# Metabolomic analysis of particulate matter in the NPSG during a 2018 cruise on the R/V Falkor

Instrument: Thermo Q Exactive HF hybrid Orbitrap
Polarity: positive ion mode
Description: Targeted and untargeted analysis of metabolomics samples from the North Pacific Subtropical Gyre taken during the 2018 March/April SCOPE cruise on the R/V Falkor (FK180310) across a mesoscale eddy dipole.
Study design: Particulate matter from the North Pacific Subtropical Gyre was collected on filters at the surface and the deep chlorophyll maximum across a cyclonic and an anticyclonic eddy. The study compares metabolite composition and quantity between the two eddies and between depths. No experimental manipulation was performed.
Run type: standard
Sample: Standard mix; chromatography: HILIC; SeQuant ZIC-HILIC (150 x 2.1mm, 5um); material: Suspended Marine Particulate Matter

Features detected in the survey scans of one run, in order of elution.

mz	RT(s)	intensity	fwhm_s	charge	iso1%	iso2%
135.102	1214	5.0e4	420	-	-	-
221.987	1214	3.9e4	56	-	-	-
96.056	1214	3.3e4	4	-	-	-
212.074	1215	8.3e4	65	-	-	-
112.062	1215	4.1e4	16	-	-	-
97.040	1216	4.7e4	93	-	-	-
253.180	1217	3.3e4	38	-	-	-
95.050	1219	1.2e5	10	-	-	-
173.117	1219	3.5e4	8	-	-	-
172.153	1219	3.5e4	92	-	-	-
196.961	1220	5.4e4	174	-	-	-
308.170	1220	3.5e4	53	-	-	-
216.969	1220	3.3e4	15	-	-	-
166.098	1220	3.3e4	42	-	-	-
241.155	1220	3.3e4	68	-	-	-
219.048	1221	3.5e4	21	-	-	-
136.996	1224	3.7e4	37	-	-	-
180.102	1224	3.3e4	94	-	-	-
95.024	1225	3.9e4	17	-	-	-
122.689	1225	3.6e4	38	-	-	-
123.394	1225	3.5e4	6	-	-	-
83.086	1225	3.5e4	19	-	-	-
207.018	1225	3.5e4	12	-	-	-
222.149	1225	3.3e4	35	-	-	-
214.971	1226	7.5e4	151	-	-	-
143.040	1226	4.3e4	182	-	-	-
144.031	1226	3.6e4	16	-	-	-
130.933	1227	4.3e4	55	-	-	-
151.087	1229	3.4e4	41	-	-	-
96.081	1230	3.7e4	87	-	-	-
113.096	1230	3.5e4	55	-	-	-
142.048	1231	4.1e4	49	-	-	-
185.154	1231	3.5e4	95	-	-	-
268.993	1231	3.4e4	14	-	-	-
74.061	1232	2.4e5	414	-	-	-
156.991	1232	3.9e4	58	-	-	-
183.138	1233	3.9e4	32	-	-	-
119.126	1233	3.5e4	64	-	-	-
523.895	1233	3.4e4	37	-	-	-
117.103	1234	3.5e4	81	-	-	-
